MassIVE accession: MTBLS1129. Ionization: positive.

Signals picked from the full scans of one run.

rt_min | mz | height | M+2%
9.88 | 236.073 | 4.6e3 | -
9.90 | 416.363 | 6.3e3 | 5
9.90 | 97.076 | 4.6e3 | -
9.92 | 229.139 | 9.9e3 | -
9.93 | 738.547 | 1.2e4 | -
9.93 | 236.070 | 4.3e3 | -
9.96 | 236.073 | 5.0e3 | -
10.00 | 304.302 | 3.5e4 | -
10.00 | 216.918 | 2.0e4 | -
10.00 | 209.203 | 1.7e4 | -
10.00 | 312.327 | 7.3e3 | -
10.00 | 141.001 | 6.5e3 | -
10.00 | 310.311 | 6.2e3 | -
10.01 | 217.104 | 1.4e4 | -
10.01 | 532.384 | 8.7e3 | -
10.03 | 109.076 | 5.6e3 | -
10.04 | 123.091 | 1.2e4 | -
10.09 | 136.021 | 4.3e3 | -
10.11 | 722.553 | 4.6e3 | 11
10.13 | 229.142 | 9.3e3 | -
10.17 | 558.485 | 2.4e4 | 7
10.17 | 518.494 | 1.3e4 | 7
10.18 | 532.468 | 1.4e4 | -
10.18 | 125.084 | 2.0e4 | -
10.18 | 492.476 | 1.1e4 | 6
10.19 | 832.580 | 6.3e3 | -
10.22 | 532.383 | 8.8e3 | -
10.23 | 429.373 | 7.4e4 | -
10.23 | 430.378 | 3.8e4 | 3
10.23 | 220.023 | 5.8e3 | -
10.24 | 236.070 | 5.3e3 | -
10.26 | 810.598 | 4.9e3 | -
10.34 | 185.115 | 7.6e3 | -
10.36 | 832.583 | 4.3e3 | -
10.39 | 832.584 | 4.6e3 | -
10.41 | 110.071 | 6.0e3 | -
10.43 | 229.139 | 9.5e3 | -
10.50 | 138.102 | 8.2e3 | -
10.50 | 150.102 | 5.6e3 | -
10.50 | 216.918 | 2.2e4 | -
10.50 | 393.212 | 7.3e3 | -
10.50 | 310.312 | 6.9e3 | -
10.50 | 280.098 | 6.6e3 | -
10.50 | 312.326 | 6.3e3 | -
10.50 | 316.933 | 4.5e3 | -
10.51 | 102.128 | 2.3e4 | -
10.51 | 111.091 | 1.2e4 | -
10.51 | 274.273 | 4.5e3 | -
10.51 | 166.106 | 8.6e3 | -
10.52 | 118.123 | 6.7e4 | -
10.53 | 100.112 | 6.0e3 | -
10.54 | 724.568 | 7.0e3 | -
10.55 | 369.350 | 2.7e4 | 4
10.56 | 663.496 | 1.0e4 | 11
10.57 | 437.193 | 9.6e3 | -
10.57 | 236.070 | 1.0e4 | -
10.58 | 217.107 | 8.8e3 | -
10.58 | 218.151 | 4.6e3 | -
10.58 | 581.367 | 6.5e4 | 4
10.58 | 449.288 | 6.0e4 | -
10.58 | 413.266 | 4.4e4 | -
10.58 | 625.392 | 4.2e4 | -
10.58 | 405.261 | 3.6e4 | -
10.58 | 669.418 | 2.4e4 | -
10.58 | 158.963 | 2.4e4 | -
10.58 | 361.234 | 1.4e4 | -
10.58 | 359.241 | 1.0e4 | -
10.58 | 713.442 | 9.8e3 | -
10.58 | 121.966 | 9.1e3 | -
10.58 | 406.329 | 7.6e3 | -
10.58 | 326.875 | 7.1e3 | -
10.58 | 534.486 | 6.3e3 | -
10.58 | 301.075 | 5.7e3 | -
10.58 | 254.138 | 4.6e3 | -
10.58 | 588.533 | 4.6e3 | -
10.59 | 226.952 | 5.0e4 | -
10.59 | 147.103 | 3.4e4 | -
10.59 | 106.059 | 1.6e4 | -
10.59 | 165.112 | 1.5e4 | -
10.59 | 421.208 | 9.5e3 | -
10.59 | 447.224 | 5.2e3 | -
10.59 | 123.963 | 4.8e3 | -
10.59 | 247.167 | 7.3e4 | -
10.59 | 828.551 | 6.4e4 | -
10.59 | 808.872 | 3.7e4 | -
10.59 | 802.538 | 2.4e4 | -
10.59 | 261.130 | 2.3e4 | -
10.59 | 872.537 | 2.1e4 | -
10.59 | 666.482 | 1.8e4 | -
10.59 | 749.512 | 1.3e4 | -
10.59 | 523.855 | 1.3e4 | -
10.59 | 576.410 | 1.1e4 | -
10.59 | 620.435 | 9.4e3 | -
10.59 | 148.087 | 8.5e3 | -
10.59 | 916.525 | 7.1e3 | -
10.59 | 189.113 | 6.1e3 | -
10.59 | 880.580 | 5.8e3 | -
10.60 | 780.837 | 6.6e4 | -
10.60 | 830.565 | 6.0e4 | -
10.60 | 230.141 | 5.2e4 | -
